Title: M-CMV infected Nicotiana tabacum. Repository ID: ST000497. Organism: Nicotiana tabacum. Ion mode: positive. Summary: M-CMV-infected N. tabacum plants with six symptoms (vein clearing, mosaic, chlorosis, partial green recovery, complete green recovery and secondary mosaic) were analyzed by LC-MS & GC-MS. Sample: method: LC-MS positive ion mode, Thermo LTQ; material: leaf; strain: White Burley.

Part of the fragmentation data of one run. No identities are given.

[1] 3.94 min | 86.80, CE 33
69.00 1
86.94 100

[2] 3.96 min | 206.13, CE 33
188.94 100

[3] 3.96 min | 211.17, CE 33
135.05 4
149.00 100
150.11 4
164.07 9
165.13 4
175.26 5
177.94 41
179.05 15
192.25 11
192.95 61
194.11 12

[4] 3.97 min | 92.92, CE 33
61.00 1
63.88 1
73.98 2
92.84 100

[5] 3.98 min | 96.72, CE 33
95.83 100
96.91 93

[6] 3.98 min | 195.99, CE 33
149.90 100
163.07 7
163.96 25

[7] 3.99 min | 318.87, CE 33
166.64 12
258.73 22
259.37 18
261.13 14
272.04 30
273.11 21
282.62 16
286.14 33
288.38 19
289.47 13
290.92 15
299.29 13
300.40 100
301.27 84

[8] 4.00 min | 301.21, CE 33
132.16 5
133.07 92
134.09 100
270.15 4
271.15 11

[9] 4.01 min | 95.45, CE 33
94.92 100
95.89 93

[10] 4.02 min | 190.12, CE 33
155.16 5
173.01 100

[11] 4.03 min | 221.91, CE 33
161.07 14
163.08 18
165.12 23
175.02 30
178.08 32
189.02 30
190.00 36
191.26 16
193.11 22
194.09 29
202.98 100
203.94 61
205.06 44
206.18 13

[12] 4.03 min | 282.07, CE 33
162.92 16
264.83 100

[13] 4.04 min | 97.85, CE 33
54.90 1
68.96 1
97.85 100

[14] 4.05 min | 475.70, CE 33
216.10 63
314.30 96
360.41 36
374.25 57
412.56 33
428.62 37
440.38 27
443.58 32
444.46 33
445.63 36
456.33 65
457.29 93
458.32 100
459.31 69

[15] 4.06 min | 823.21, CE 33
506.30 12
538.49 58
627.47 53
628.38 23
643.62 12
659.25 100
660.31 43
661.27 9
668.41 9
700.35 22
773.43 18
789.23 14
791.35 34
805.43 59

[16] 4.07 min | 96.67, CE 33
54.92 1
68.84 1
96.90 100

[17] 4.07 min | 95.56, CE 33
94.92 86
95.80 100

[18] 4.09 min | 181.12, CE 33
133.06 27
134.09 40
135.05 10
163.06 100

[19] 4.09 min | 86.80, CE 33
85.94 77
87.03 100

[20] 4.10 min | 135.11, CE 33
88.94 100
135.09 76

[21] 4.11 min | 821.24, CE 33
303.30 6
583.59 5
627.36 46
641.41 23
659.31 100
789.55 7
803.51 30

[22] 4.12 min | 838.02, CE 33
643.40 21
653.79 24
657.31 16
675.27 100
676.25 27
713.82 20
714.50 56
803.96 26
804.84 39
805.45 60
816.02 16
818.75 35
819.48 35
820.59 35

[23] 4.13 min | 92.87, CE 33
60.76 2
63.87 2
75.07 1
92.84 100

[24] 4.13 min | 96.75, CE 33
95.87 100
96.92 87

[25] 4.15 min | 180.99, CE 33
132.99 58
133.92 86
135.08 18
162.08 6
163.05 100

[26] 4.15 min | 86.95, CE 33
68.98 1
86.88 100

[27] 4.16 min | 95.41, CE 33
94.05 11
94.90 75
95.86 100

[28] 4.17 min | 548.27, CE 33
530.59 13
531.22 100

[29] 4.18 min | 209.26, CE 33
108.88 29
123.07 5
135.00 15
152.99 10
173.07 7
191.04 100

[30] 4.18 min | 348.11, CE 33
209.18 9
313.16 12
330.98 100

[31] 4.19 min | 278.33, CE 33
90.88 13
104.87 13
116.96 15
155.00 10
191.14 11
233.11 100
234.24 18

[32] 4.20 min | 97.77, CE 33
68.93 5
98.00 100

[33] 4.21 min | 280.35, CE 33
90.88 10
91.96 6
104.93 8
105.95 5
116.85 10
117.96 8
148.99 6
156.07 6
191.25 5
192.06 8
204.98 12
233.11 14
234.18 100
235.20 9

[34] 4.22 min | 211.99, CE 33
195.04 100

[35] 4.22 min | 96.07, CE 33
94.91 100
95.81 93

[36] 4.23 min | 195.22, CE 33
132.93 6
133.93 100
134.98 27

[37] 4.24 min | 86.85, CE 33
57.06 1
58.05 1
68.99 1
86.83 100

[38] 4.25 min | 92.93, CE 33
61.01 2
63.96 2
74.96 1
91.01 1
92.96 100

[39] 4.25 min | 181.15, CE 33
131.93 4
132.91 58
133.96 100
134.99 24
162.03 6
163.08 22

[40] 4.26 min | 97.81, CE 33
54.95 1
68.95 4
97.90 100

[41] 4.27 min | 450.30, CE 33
433.38 100

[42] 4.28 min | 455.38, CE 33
257.19 5
275.35 4
293.28 8
309.55 9
327.22 100
328.19 9
367.36 15
385.42 6
393.24 8
411.34 50
412.34 9
437.44 27
438.51 9

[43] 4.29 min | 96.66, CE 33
68.96 1
96.83 100

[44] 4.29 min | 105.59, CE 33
59.94 2
72.88 2
77.98 1
86.84 3
87.89 4
88.92 3
105.96 100

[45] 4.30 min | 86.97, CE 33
69.01 1
86.92 100

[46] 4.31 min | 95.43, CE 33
66.90 100

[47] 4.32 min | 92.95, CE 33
60.96 3
93.14 100

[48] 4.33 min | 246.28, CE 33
87.99 15
102.05 12
105.93 16
202.22 5
228.17 100
229.20 16

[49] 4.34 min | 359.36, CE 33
312.70 31
313.33 100
314.26 17
316.40 7
317.28 29

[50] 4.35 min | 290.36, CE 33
228.30 100
229.33 14
272.25 12

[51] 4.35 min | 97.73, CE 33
68.93 5
97.91 100

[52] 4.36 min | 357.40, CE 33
185.06 52
195.02 47
203.19 7
253.09 8
311.09 36
312.35 100
315.09 10
316.32 35
320.39 8
321.29 9
325.24 8
338.37 21
339.24 35
340.14 13

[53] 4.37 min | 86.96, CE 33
68.93 1
86.87 100

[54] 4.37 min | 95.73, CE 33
94.96 56
95.92 100

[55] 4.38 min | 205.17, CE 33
169.08 11
170.15 33
186.00 41
187.05 100
188.05 6

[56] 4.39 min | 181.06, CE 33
132.95 60
133.91 100
134.98 28
148.94 4
162.19 6
163.00 32

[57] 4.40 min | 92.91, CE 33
60.90 3
93.00 100

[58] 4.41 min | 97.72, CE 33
54.99 2
68.82 4
97.84 100

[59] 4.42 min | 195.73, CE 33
134.10 7
163.11 39
164.05 100
177.06 10
178.04 9
179.10 5

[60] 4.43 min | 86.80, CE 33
69.07 1
87.02 100

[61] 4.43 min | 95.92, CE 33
66.99 1
95.96 100

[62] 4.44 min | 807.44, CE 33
613.43 30
645.45 26
652.32 5
684.39 8
775.41 100

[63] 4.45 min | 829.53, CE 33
797.50 100
798.55 37

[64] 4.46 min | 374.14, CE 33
235.03 12
253.20 15
339.22 6
357.11 100

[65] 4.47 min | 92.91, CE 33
60.90 2
93.02 100

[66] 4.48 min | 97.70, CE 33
54.79 2
68.93 5
70.04 1
97.92 100

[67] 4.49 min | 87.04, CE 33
68.96 1
86.79 100

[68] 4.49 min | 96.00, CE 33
94.93 50
95.91 100

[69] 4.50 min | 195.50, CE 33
134.02 7
135.01 5
162.85 46
163.84 100
167.12 4
177.08 35
178.08 12

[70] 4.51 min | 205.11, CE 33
169.16 9
170.03 29
186.04 48
187.01 100
187.95 7

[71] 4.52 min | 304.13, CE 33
198.99 16
285.28 7
286.73 100

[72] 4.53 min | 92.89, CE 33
60.78 2
74.06 1
75.01 1
92.85 100

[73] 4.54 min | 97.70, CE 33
54.99 3
68.91 4
94.87 1
97.95 100

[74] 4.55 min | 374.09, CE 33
235.08 19
253.00 8
339.12 9
357.08 100

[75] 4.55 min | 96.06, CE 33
94.95 44
95.90 100

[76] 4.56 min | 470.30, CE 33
453.25 100

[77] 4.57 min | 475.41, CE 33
189.26 15
316.49 14
347.30 65
405.30 18
414.23 11
430.42 24
431.33 51
432.36 14
433.87 17
444.53 11
456.49 43
457.42 100
458.54 11
463.31 14

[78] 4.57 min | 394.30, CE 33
191.04 10
209.17 90
377.03 100

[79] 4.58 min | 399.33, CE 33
191.11 14
309.30 24
310.21 27
325.31 36
339.47 83
340.50 17
342.74 32
355.28 39
363.29 12
364.21 16
366.35 43
380.56 50
381.31 100
382.31 36

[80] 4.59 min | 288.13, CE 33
253.03 100
269.35 7
270.07 11

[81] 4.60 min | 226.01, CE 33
209.10 100

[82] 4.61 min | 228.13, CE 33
210.11 100
211.14 4

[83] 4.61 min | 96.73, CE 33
69.04 1
96.85 100

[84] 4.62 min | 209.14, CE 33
133.05 17
134.03 100
135.06 36
136.16 4

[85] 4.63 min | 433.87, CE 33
210.53 28
247.36 22
255.15 41
270.81 22
290.35 23
296.91 26
323.25 34
332.24 27
352.48 22
389.19 36
400.37 24
414.33 39
415.38 91
416.43 100

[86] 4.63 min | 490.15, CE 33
473.23 100

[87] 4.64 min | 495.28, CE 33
268.81 11
327.32 41
328.44 29
349.32 11
420.29 21
421.54 11
436.61 15
449.18 16
459.53 28
462.49 15
463.46 12
476.36 44
477.35 100
478.31 28

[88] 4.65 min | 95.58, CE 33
94.99 72
95.82 100

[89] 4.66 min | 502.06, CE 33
203.23 8
213.28 7
227.23 6
229.29 6
259.24 14
269.31 89
287.21 100
305.11 5
413.33 9
431.41 19
448.74 7
449.43 44
483.69 11
484.29 15

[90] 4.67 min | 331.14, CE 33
122.03 7
252.97 7
257.23 11
263.02 5
268.12 5
284.33 9
285.31 6
294.99 11
298.12 10
299.30 15
300.30 5
312.56 58
313.36 93
314.35 100

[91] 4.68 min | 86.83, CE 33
85.96 90
86.94 100
